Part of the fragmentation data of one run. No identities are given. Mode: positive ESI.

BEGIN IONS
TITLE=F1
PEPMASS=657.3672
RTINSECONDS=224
657.368 100
END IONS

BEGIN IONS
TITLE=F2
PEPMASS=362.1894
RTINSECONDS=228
359.685 28
362.187 100
END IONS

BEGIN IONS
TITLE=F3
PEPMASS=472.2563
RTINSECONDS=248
177.110 4
233.068 5
469.252 5
469.745 7
472.257 100
END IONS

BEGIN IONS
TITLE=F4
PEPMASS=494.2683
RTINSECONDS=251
133.087 5
144.079 4
491.263 13
494.268 100
END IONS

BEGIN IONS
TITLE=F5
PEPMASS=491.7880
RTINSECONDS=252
133.086 100
144.077 90
166.094 94
END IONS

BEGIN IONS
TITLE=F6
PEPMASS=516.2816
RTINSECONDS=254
133.081 3
144.075 5
166.085 2
177.112 2
513.270 3
513.772 2
516.279 100
END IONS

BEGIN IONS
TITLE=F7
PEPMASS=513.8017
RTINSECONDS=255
133.084 100
144.079 53
END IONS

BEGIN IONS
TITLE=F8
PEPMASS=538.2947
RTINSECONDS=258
166.085 4
535.787 7
538.294 100
END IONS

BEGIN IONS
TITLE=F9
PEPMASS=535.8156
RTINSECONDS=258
133.090 72
144.070 78
177.112 100
END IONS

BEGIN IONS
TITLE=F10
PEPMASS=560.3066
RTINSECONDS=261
144.073 10
557.289 8
557.801 6
560.307 100
END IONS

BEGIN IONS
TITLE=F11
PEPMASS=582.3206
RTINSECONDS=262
166.089 5
177.110 4
579.303 5
579.814 4
582.322 100
END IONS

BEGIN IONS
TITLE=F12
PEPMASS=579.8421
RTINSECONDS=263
133.089 100
166.088 70
177.108 92
END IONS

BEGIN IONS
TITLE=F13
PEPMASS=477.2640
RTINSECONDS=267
171.068 6
199.093 5
233.063 5
375.195 5
477.267 100
END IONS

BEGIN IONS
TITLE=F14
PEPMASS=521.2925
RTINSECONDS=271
142.059 3
171.058 2
199.095 2
232.091 2
243.121 3
331.177 2
463.248 2
521.292 100
END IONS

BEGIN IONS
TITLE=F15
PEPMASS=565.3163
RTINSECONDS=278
233.070 4
507.268 5
525.287 4
565.314 100
END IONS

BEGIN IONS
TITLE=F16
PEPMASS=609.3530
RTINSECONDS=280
609.345 100
END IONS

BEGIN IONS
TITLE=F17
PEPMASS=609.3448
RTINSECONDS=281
171.063 2
199.089 2
200.101 2
287.144 2
551.320 2
609.345 100
END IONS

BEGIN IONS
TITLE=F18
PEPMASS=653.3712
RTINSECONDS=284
653.370 100
END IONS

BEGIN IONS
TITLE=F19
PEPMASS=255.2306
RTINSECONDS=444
240.270 100
END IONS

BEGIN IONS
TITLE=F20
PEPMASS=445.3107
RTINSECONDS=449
142.938 10
193.065 2
195.058 2
363.244 3
401.168 2
402.161 2
419.176 4
437.189 2
443.203 43
445.312 100
END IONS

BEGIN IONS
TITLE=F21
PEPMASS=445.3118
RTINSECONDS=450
142.938 19
195.058 3
363.247 6
383.163 4
419.172 4
443.203 65
445.311 100
END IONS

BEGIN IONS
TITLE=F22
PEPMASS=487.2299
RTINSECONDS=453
142.937 11
365.143 8
367.281 5
383.157 9
384.160 4
401.165 7
407.276 7
419.178 14
437.186 6
487.230 100
END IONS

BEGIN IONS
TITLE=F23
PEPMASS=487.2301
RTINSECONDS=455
142.939 9
365.143 15
367.280 7
383.155 21
401.166 24
407.270 5
419.177 26
420.178 10
437.186 17
487.229 100
END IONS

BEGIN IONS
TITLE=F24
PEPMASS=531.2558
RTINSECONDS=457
142.939 9
411.307 22
451.301 7
531.255 100
END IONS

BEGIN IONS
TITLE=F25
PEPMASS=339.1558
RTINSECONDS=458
296.293 100
297.294 12
END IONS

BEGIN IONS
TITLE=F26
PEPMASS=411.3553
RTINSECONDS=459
124.074 17
125.059 15
136.921 7
152.070 31
153.053 100
154.059 11
169.096 8
170.080 83
187.107 9
299.233 10
END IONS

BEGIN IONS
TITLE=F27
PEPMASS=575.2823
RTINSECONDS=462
455.334 12
495.319 5
575.283 100
END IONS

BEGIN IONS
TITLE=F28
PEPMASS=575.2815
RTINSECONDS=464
265.107 3
455.332 12
495.321 6
575.282 100
END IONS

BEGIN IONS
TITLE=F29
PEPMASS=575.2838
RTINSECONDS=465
455.328 5
495.327 6
571.853 4
573.379 3
575.281 100
END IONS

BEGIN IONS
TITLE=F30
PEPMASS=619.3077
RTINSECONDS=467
499.360 9
500.362 4
539.356 4
619.309 100
END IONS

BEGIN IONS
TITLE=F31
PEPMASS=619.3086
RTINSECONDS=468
133.089 1
195.056 1
239.089 1
499.359 7
500.358 2
539.347 1
619.309 100
END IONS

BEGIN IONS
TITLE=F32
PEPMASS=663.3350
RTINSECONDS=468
543.384 3
544.386 1
663.335 100
END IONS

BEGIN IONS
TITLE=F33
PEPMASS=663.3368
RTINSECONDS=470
543.388 3
544.390 1
562.389 1
563.410 1
583.373 1
663.336 100
END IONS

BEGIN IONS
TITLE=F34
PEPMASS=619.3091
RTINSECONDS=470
133.084 4
499.355 9
500.362 3
539.352 3
619.308 100
END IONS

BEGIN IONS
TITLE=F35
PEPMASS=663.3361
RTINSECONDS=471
195.056 1
543.389 7
544.394 2
563.397 2
663.336 100
END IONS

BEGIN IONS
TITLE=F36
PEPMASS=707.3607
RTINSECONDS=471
587.414 5
606.414 2
607.423 3
707.361 100
END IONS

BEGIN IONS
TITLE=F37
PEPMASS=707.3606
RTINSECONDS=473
587.410 3
588.436 2
606.425 2
607.430 2
707.360 100
END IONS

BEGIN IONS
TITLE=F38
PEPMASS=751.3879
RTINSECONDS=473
631.437 5
650.459 4
751.389 100
END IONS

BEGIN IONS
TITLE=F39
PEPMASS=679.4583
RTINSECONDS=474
583.440 3
679.456 100
END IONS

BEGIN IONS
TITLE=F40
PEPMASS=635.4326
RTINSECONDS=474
635.433 100
END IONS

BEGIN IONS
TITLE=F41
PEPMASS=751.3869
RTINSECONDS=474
751.387 100
END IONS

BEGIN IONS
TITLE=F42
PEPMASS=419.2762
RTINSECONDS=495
155.065 5
253.185 4
271.191 5
297.207 7
315.219 14
333.168 4
377.164 4
419.276 100
END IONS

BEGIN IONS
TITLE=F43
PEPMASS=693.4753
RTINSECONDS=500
692.312 3
693.324 3
693.473 100
END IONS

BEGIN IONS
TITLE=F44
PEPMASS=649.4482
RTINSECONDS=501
324.322 1
649.448 100
END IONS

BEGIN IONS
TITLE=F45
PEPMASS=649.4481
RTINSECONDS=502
647.918 1
649.449 100
END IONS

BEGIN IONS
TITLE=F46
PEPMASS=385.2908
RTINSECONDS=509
297.277 19
298.279 4
324.323 1
385.291 100
END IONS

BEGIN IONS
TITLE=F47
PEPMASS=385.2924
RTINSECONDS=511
297.277 30
298.280 6
299.284 1
385.292 100
END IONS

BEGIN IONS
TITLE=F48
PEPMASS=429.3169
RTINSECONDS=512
142.938 7
324.325 21
325.330 6
347.253 3
427.206 24
429.316 100
END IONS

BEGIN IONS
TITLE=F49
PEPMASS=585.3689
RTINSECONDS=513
144.075 4
177.108 5
255.230 4
333.189 5
585.370 100
END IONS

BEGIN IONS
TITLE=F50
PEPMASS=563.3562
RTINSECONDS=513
144.074 3
166.087 4
289.158 3
427.211 5
561.393 12
563.354 100
END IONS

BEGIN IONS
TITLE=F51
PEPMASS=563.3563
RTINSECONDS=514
144.077 3
166.089 3
177.114 4
289.168 3
377.210 3
427.203 7
428.219 3
561.397 11
563.357 100
END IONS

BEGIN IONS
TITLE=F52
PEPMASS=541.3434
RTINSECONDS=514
133.085 7
144.075 5
177.112 6
188.106 4
289.159 4
377.214 4
538.348 4
538.826 4
541.344 100
END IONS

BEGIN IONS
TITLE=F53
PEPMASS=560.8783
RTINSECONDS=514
133.085 100
144.073 66
177.112 63
333.184 63
427.207 85
END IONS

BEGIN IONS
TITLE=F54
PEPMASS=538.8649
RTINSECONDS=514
133.085 60
144.076 86
166.094 42
177.112 87
188.100 59
221.139 42
333.190 100
375.202 41
377.215 54
END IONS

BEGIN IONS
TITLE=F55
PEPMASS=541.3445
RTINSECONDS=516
133.084 4
221.132 4
283.261 5
333.189 4
340.314 7
377.212 4
538.833 4
539.346 3
541.344 100
END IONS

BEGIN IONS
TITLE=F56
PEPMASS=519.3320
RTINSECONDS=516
133.087 3
144.074 4
177.111 3
289.164 2
375.214 2
377.222 5
516.305 4
516.821 4
517.368 6
519.332 100
END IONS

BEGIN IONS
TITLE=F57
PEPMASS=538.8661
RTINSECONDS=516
133.085 41
166.089 59
177.112 100
333.190 50
340.321 83
341.319 43
377.206 52
END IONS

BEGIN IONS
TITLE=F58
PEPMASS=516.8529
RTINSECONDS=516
131.072 38
133.086 99
144.078 53
166.092 35
177.111 95
221.138 46
233.069 44
289.159 34
333.184 100
377.216 52
END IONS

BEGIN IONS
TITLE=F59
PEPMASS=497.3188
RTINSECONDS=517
133.083 5
144.078 8
166.092 2
177.112 3
199.127 3
255.234 4
333.186 3
494.307 3
494.811 4
497.318 100
END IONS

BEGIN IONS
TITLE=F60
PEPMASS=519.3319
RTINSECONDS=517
133.087 3
144.075 4
177.113 6
333.181 3
377.212 3
401.224 4
516.329 3
516.821 2
517.370 5
519.332 100
END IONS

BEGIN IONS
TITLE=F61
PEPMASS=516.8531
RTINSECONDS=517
133.084 18
144.078 16
177.109 32
187.134 72
283.260 100
284.265 24
377.215 23
514.435 21
END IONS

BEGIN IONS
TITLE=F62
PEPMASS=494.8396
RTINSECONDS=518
133.086 53
144.077 100
166.088 27
177.111 64
188.101 23
289.165 43
377.216 56
399.268 48
419.223 39
421.243 26
END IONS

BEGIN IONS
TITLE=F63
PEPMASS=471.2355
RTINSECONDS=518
133.084 6
142.939 22
144.077 5
161.059 7
166.085 3
177.110 4
333.191 5
367.279 4
391.278 7
471.234 100
END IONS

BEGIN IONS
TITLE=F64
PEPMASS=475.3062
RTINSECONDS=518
133.086 6
142.939 4
166.090 5
177.113 6
375.190 4
377.211 5
472.237 12
473.237 8
473.342 7
475.307 100
END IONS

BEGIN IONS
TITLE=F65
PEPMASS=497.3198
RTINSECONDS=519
133.084 9
144.075 3
166.092 3
177.111 5
199.126 3
333.187 4
377.212 5
419.216 3
494.814 4
497.317 100
END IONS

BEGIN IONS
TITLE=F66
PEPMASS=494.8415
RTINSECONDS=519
133.087 46
166.090 37
177.112 100
189.045 32
233.069 31
243.117 37
251.086 35
333.186 35
377.214 34
END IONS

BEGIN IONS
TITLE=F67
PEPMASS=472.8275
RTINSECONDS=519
133.087 7
142.938 18
144.075 8
177.113 8
233.071 7
289.161 6
333.185 5
377.216 4
391.273 6
471.237 100
END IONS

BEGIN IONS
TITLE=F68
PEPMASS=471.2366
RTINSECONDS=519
133.085 9
142.937 15
161.061 7
177.112 8
189.041 4
289.161 5
333.185 7
377.208 5
391.277 9
471.235 100
END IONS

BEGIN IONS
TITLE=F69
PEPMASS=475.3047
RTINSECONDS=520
133.086 5
144.075 5
177.110 6
333.186 6
377.213 4
472.233 7
472.291 4
473.231 10
473.337 4
475.305 100
END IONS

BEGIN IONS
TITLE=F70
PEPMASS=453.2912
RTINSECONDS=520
133.085 3
166.087 4
233.069 3
333.189 4
369.296 11
370.294 8
371.299 6
450.289 4
451.290 3
453.291 100
END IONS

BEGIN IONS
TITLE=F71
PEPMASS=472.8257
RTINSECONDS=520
133.085 8
142.938 17
144.075 8
177.111 7
221.137 5
333.185 5
375.201 5
377.218 6
391.279 7
471.233 100
END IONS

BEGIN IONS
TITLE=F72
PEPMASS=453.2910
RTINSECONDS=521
331.164 4
370.297 8
371.307 4
377.222 6
438.236 4
450.278 9
450.779 8
451.789 6
453.290 100
END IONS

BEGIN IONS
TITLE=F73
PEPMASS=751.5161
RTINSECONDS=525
751.515 100
END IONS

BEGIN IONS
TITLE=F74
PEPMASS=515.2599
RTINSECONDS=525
133.085 10
142.938 14
177.111 6
187.130 5
239.144 5
283.263 5
395.313 7
435.301 5
515.261 100
END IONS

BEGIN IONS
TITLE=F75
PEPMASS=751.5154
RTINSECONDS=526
751.515 100
END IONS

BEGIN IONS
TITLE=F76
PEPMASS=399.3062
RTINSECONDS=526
309.275 4
311.291 16
312.300 3
399.305 100
END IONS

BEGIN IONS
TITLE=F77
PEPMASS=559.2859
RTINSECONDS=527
142.932 5
439.338 7
440.337 5
559.285 100
END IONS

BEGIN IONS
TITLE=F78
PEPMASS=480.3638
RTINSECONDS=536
133.086 42
177.111 22
195.122 6
221.139 4
239.148 10
283.171 13
284.173 4
465.377 8
480.364 100
END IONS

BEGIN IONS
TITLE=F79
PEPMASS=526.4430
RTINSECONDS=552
109.099 7
173.117 4
199.131 61
200.132 5
283.261 100
284.265 26
311.291 8
526.444 16
END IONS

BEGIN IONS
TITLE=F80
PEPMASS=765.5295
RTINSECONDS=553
765.531 100
END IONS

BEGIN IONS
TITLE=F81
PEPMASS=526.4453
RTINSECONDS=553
109.102 5
173.111 6
199.133 99
200.135 11
283.262 100
284.265 18
285.269 4
311.289 6
526.444 32
END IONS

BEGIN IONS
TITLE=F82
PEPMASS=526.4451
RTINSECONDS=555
109.101 4
119.087 2
199.132 84
200.135 9
201.140 2
283.262 100
284.266 20
285.267 4
526.446 20
END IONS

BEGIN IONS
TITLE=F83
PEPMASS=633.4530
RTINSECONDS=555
633.455 100
END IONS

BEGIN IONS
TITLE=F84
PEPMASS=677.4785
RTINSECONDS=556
283.263 1
677.479 100
END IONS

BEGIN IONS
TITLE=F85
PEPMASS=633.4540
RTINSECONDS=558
633.454 100
END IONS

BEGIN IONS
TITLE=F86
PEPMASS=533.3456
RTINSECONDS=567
144.077 6
166.089 4
333.191 4
377.217 5
421.233 3
525.275 5
531.359 4
533.346 100
END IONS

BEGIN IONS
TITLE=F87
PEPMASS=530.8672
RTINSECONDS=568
102.068 48
133.083 64
144.077 86
177.110 67
333.185 100
525.278 63
529.358 48
END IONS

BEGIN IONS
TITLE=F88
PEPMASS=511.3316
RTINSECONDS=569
133.084 4
144.076 5
166.090 4
177.111 5
188.102 5
311.295 4
333.192 4
377.214 8
508.828 4
511.332 100
END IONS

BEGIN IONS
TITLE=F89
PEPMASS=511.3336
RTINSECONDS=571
133.086 11
177.110 9
375.196 6
413.300 6
511.334 100
END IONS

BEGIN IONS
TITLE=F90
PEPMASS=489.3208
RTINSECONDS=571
133.089 3
144.079 7
177.109 4
221.135 3
333.191 4
481.256 5
489.320 100
END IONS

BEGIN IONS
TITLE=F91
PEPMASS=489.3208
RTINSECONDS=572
144.078 8
177.109 6
221.144 3
289.160 4
333.192 4
377.218 4
489.320 100
END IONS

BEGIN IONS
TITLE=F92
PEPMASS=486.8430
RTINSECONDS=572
133.087 100
144.079 41
177.116 60
333.189 65
377.211 67
END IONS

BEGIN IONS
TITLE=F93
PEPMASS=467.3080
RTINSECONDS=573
133.082 11
177.111 5
333.186 6
377.211 6
467.308 100
END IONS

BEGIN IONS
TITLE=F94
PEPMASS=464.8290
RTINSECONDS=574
464.292 100
END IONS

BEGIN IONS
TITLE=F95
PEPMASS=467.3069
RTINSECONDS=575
143.107 9
333.193 9
377.212 9
467.305 100
END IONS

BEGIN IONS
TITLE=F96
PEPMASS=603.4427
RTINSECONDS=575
603.441 100
END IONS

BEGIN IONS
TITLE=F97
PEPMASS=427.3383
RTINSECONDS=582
324.326 4
339.324 13
340.323 3
427.338 100
END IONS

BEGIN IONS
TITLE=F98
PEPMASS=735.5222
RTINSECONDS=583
735.522 100
END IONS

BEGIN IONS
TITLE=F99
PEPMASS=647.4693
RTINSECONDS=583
133.088 2
647.469 100
END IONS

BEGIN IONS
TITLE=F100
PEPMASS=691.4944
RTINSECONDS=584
691.301 1
691.495 100
END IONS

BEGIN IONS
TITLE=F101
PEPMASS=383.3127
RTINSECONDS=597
212.243 3
338.379 5
368.388 12
383.311 100
END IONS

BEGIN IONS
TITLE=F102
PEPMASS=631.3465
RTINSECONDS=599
511.400 10
551.392 5
631.346 100
END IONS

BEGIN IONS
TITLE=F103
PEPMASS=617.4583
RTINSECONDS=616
617.459 100
END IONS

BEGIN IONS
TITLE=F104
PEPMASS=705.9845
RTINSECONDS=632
133.086 100
166.085 80
254.133 63
309.281 73
END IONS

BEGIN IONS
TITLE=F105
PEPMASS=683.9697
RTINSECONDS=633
133.087 100
144.076 82
166.085 57
188.101 64
221.141 42
377.219 73
421.237 55
END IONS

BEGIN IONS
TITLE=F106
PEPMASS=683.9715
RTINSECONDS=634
133.085 100
144.078 66
155.095 27
166.090 29
177.108 70
188.106 29
221.135 26
377.210 29
END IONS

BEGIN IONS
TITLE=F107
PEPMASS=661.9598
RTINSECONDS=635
133.085 64
144.075 95
166.088 100
177.113 71
221.142 37
422.238 33
657.366 35
END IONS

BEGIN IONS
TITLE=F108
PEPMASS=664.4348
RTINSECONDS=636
133.084 3
144.080 4
166.089 3
177.110 4
188.101 3
232.132 4
254.138 3
377.214 3
664.435 100
END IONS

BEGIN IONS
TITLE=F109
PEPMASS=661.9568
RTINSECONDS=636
133.085 100
144.076 93
166.089 85
177.108 73
188.100 46
221.141 36
232.128 37
333.177 38
377.217 45
659.469 41
END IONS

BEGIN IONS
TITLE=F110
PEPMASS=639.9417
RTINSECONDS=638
133.086 67
144.074 83
166.089 46
177.110 100
188.098 45
210.114 35
232.129 39
311.288 36
333.184 29
377.208 40
END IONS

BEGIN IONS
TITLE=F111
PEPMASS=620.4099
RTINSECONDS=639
133.084 4
144.077 7
166.086 3
177.115 3
221.135 3
287.153 3
569.302 3
620.407 100
END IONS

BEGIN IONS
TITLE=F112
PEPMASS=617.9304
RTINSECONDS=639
133.085 30
134.089 29
144.075 100
166.087 24
177.108 24
188.100 25
210.111 28
221.134 29
377.219 32
615.444 98
END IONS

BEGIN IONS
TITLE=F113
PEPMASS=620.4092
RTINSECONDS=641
133.086 6
144.075 5
166.089 6
177.112 4
232.123 3
333.191 2
377.212 4
421.238 3
620.410 100
END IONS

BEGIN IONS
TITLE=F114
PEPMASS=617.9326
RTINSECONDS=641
133.085 100
144.077 84
177.109 88
188.096 42
210.120 43
221.137 36
377.215 48
525.289 32
615.438 50
END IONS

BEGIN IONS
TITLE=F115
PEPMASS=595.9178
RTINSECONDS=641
133.086 88
144.074 100
166.088 54
177.111 89
178.114 30
188.101 41
221.139 40
333.177 35
377.216 29
421.235 37
END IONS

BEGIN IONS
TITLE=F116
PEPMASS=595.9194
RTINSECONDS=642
133.087 100
144.077 63
166.087 81
177.112 77
188.101 46
221.137 56
333.192 46
377.215 55
419.227 37
421.241 45
END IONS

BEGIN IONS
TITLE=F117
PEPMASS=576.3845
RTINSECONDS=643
133.085 8
144.074 4
177.109 6
188.102 4
333.188 4
421.239 6
422.249 4
569.310 4
576.381 100
END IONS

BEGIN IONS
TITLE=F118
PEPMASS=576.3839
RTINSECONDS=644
133.085 7
144.076 5
166.089 3
177.112 5
333.184 3
377.212 4
391.186 2
576.383 100
END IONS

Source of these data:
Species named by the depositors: Homo sapiens
Mass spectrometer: maXis
Health: no asthma
Material: child mattress dust
Project: Mattress Dust
